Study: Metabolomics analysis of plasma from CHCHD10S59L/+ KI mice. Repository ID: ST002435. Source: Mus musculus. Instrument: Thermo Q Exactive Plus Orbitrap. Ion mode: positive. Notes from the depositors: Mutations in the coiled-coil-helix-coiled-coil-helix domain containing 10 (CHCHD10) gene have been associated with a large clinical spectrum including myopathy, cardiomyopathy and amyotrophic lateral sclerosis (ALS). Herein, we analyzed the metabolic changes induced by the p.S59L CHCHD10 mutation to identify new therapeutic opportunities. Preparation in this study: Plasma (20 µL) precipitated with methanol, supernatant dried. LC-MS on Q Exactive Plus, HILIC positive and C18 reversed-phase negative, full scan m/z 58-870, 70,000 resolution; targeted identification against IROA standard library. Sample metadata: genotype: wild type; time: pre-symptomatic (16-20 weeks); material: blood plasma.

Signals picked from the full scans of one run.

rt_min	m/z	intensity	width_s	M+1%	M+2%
7.42	150.113	3.0e7	5	0	1
7.42	132.102	2.8e6	10	6	-
7.44	378.782	3.5e6	5	49	-
7.45	775.571	4.0e6	12	35	-
7.48	818.594	8.0e6	7	47	13
7.50	120.102	5.6e6	6	6	-
7.55	72.082	2.8e7	5	0	-
7.55	118.087	2.8e7	5	6	1
7.58	791.566	1.0e7	7	-	-
7.59	790.562	2.2e7	7	-	-
7.60	792.569	2.7e6	6	19	3
7.92	678.473	8.1e6	4	38	8
7.93	680.452	2.9e6	4	39	-
8.04	232.155	5.9e6	4	-	-
8.09	104.108	5.7e8	6	0	-
8.09	105.111	3.1e7	6	2	-
8.09	60.082	2.6e6	6	-	-
8.15	650.441	1.5e7	4	37	8
8.33	666.436	5.1e6	3	36	9
8.33	811.672	2.8e6	4	56	-
8.36	636.426	5.4e6	5	34	8
8.48	660.426	2.7e6	4	37	-
8.51	160.134	1.7e8	5	8	-
8.51	120.066	6.2e6	5	5	1
8.57	137.071	3.2e7	5	8	-
8.60	676.421	3.2e6	6	37	-
8.69	130.087	1.0e7	130	7	1
8.72	218.139	1.2e7	4	10	1
8.79	703.577	1.2e7	3	41	11
8.80	638.405	3.7e6	3	34	7
8.82	701.562	4.7e6	4	41	-
8.84	622.410	9.9e6	5	34	-
8.86	90.056	8.2e6	4	3	1
8.88	606.378	4.7e6	5	32	-
8.91	413.139	6.7e6	4	20	3
8.92	116.071	1.0e8	5	6	-
8.92	70.066	2.0e7	4	5	-
8.97	106.051	4.1e6	4	3	-
8.99	610.373	7.4e6	3	32	7
9.05	624.389	2.6e6	3	31	6
9.05	413.139	6.2e6	4	22	4
9.06	594.378	1.6e7	4	32	6
9.10	132.066	4.1e6	4	5	-
9.15	190.083	3.4e6	3	6	1
9.22	118.087	2.3e7	5	6	-
9.22	72.082	2.9e6	5	5	-
9.24	596.358	6.9e6	3	31	6
9.26	568.342	1.7e7	4	33	6
9.30	148.061	5.2e6	4	5	1
9.34	544.341	3.1e7	3	31	-
9.35	184.074	3.1e6	4	-	-
9.37	524.372	9.4e7	3	29	5
9.37	546.356	8.8e6	3	31	5
9.37	562.329	2.9e6	4	31	8
9.43	522.357	4.2e7	4	28	-
9.43	90.056	5.2e6	4	4	-
9.45	290.127	3.1e6	11	-	-
9.48	552.404	4.9e6	3	33	-
9.48	146.118	1.8e7	4	0	-
9.49	206.128	2.9e6	4	-	-
9.50	85.029	3.9e6	4	5	-
9.50	204.123	4.8e8	4	10	-
9.53	430.127	2.0e7	4	19	30
9.53	520.341	1.2e8	3	30	5
9.53	558.297	3.6e6	3	32	9
9.53	542.323	3.5e6	3	31	5
9.55	550.388	7.1e6	3	32	5
9.56	130.087	6.4e6	16	-	-
9.57	568.341	1.5e8	3	33	7
9.57	538.388	7.1e6	3	27	5
9.59	606.297	3.7e6	4	-	-
9.59	590.323	3.7e6	4	-	-
9.59	518.323	3.6e6	5	27	-
9.59	534.297	3.5e6	4	25	9
9.59	496.341	1.6e8	3	27	4
9.60	184.074	5.9e6	6	6	-
9.60	699.412	3.0e6	2	39	-
9.61	627.411	4.7e6	2	32	9
9.64	132.077	1.8e8	4	5	2
9.64	90.056	4.3e6	3	3	-
9.64	263.147	3.8e6	3	9	-
9.64	675.411	8.0e6	3	35	13
9.64	548.373	3.4e6	3	31	-
9.65	544.341	1.5e8	4	31	-
9.65	655.442	1.6e7	3	34	7
9.67	524.372	4.0e8	4	29	5
9.67	562.329	4.9e6	5	-	-
9.69	104.108	8.2e6	6	-	-
9.69	535.357	2.9e6	2	68	-
9.69	546.357	3.2e7	3	30	5
9.69	104.071	4.0e6	2	-	-
9.71	104.071	5.3e6	3	4	-
9.73	151.036	8.1e6	12	14	2
9.74	522.357	2.4e8	4	29	4
9.74	533.341	3.0e6	3	74	-
9.76	542.325	1.6e7	3	30	-
9.77	560.313	6.5e6	5	29	7
9.78	510.357	2.0e7	3	27	-
9.80	315.116	3.2e6	3	19	15
9.81	84.045	6.4e6	4	5	-
9.81	130.050	3.9e7	4	6	1
9.81	147.077	6.8e7	4	6	1
9.81	558.297	1.0e7	3	31	7
9.83	520.341	5.4e8	3	29	5
9.83	531.325	5.5e6	3	72	-
9.86	519.327	5.2e6	3	46	-
9.86	104.108	4.2e6	4	-	-
9.89	496.341	9.7e8	4	27	5
9.89	184.074	4.7e6	6	7	-
9.89	104.107	4.1e6	1	-	-
9.89	754.994	3.0e6	3	99	-
9.90	104.108	4.6e6	2	-	-
9.91	507.325	4.9e6	4	59	-
9.91	518.324	1.1e7	6	-	-
9.91	534.297	6.8e6	5	27	9
9.97	494.325	2.8e7	4	27	-
9.98	262.166	3.3e6	3	14	1
10.00	482.326	6.4e6	3	25	4
10.02	508.377	3.0e6	3	31	-
10.04	290.629	3.3e6	15	-	-
10.06	290.127	9.5e6	11	-	-
10.08	116.071	2.7e6	26	-	-
10.09	58.066	3.2e6	2	-	-
10.11	102.092	2.6e6	5	7	-
10.11	162.113	7.4e8	4	8	1
10.11	560.336	3.4e6	3	32	-
10.11	163.110	2.8e6	4	-	-
10.12	468.310	6.6e6	3	25	5
10.14	279.192	6.2e6	3	14	-
10.15	118.100	3.4e6	2	-	-
10.16	158.118	6.7e7	5	9	-
10.16	275.197	4.5e6	4	14	-
10.17	58.066	3.7e6	5	5	-
10.17	138.055	4.0e7	5	-	-
10.17	235.166	2.2e7	4	11	-
10.17	482.362	5.6e6	3	32	-
10.17	119.084	3.1e6	5	-	-
10.19	118.087	8.0e8	5	6	-
10.19	257.148	5.0e6	4	11	-
10.19	139.059	3.4e6	5	7	-
10.19	140.068	3.2e6	6	-	-
10.19	156.042	2.9e6	6	-	-
10.20	58.066	2.6e6	2	-	-
10.21	550.315	3.5e6	3	31	5
10.27	512.336	2.7e6	3	-	-
10.32	534.320	1.8e7	5	30	-
10.36	144.102	2.2e8	5	8	-
10.37	536.336	6.6e6	4	29	-
10.43	550.315	3.4e7	3	29	5
10.44	132.102	3.3e6	6	6	-
10.50	175.108	6.6e6	4	8	1
10.50	161.092	4.1e6	4	7	-
10.58	550.315	5.7e6	3	29	-
10.67	173.092	1.2e7	4	8	1
10.68	145.097	3.3e6	4	6	-
10.72	525.834	9.7e6	4	64	-
10.75	176.103	1.4e7	4	6	-
10.75	159.077	1.3e7	4	7	1
10.75	198.085	5.0e6	4	6	1
10.75	214.059	3.1e6	4	9	-
10.76	552.331	1.3e7	6	29	5
10.76	524.826	2.8e6	5	67	-
10.86	525.834	1.0e7	5	-	-
10.87	526.335	6.1e6	4	39	-
10.89	511.818	2.1e7	4	61	-
11.00	255.038	3.8e6	3	10	7
11.00	239.064	3.5e6	2	11	1
11.00	496.341	3.0e6	1	24	-
11.01	166.054	8.2e6	5	5	5
11.02	276.102	4.1e6	4	11	5
11.02	189.087	1.5e7	5	8	-
11.03	217.082	5.9e7	6	9	1
11.04	511.818	2.1e7	4	62	-
11.04	496.341	2.7e6	1	23	-
11.07	347.016	4.6e6	8	-	-
11.08	293.099	4.2e6	6	-	-
11.09	346.010	3.4e7	10	-	-
11.09	302.020	4.7e6	9	-	-
11.23	148.043	4.6e6	4	6	5
11.26	511.818	4.0e6	5	58	-
11.33	309.193	2.6e6	4	17	2
11.44	104.108	5.3e6	1	-	-
11.44	132.077	3.3e6	1	-	-
11.44	162.113	3.0e6	1	7	-
11.44	496.341	2.8e6	1	26	-
11.45	235.093	3.6e6	5	9	1
11.45	293.099	4.4e7	4	11	2
11.56	496.341	3.5e6	1	28	-
11.61	104.108	5.6e6	1	6	-
11.61	162.113	2.7e6	2	9	-
11.61	132.077	2.6e6	2	-	-
12.01	412.211	8.7e6	5	17	3
12.03	476.797	3.7e7	4	57	-
12.10	456.781	4.8e6	5	55	-
12.14	475.789	6.8e6	5	55	-
12.23	469.789	3.3e6	6	55	-
12.27	462.782	7.0e7	4	58	-
12.27	167.013	2.9e6	51	-	-
12.48	455.774	5.9e6	5	56	-
12.51	104.108	3.4e6	1	5	-
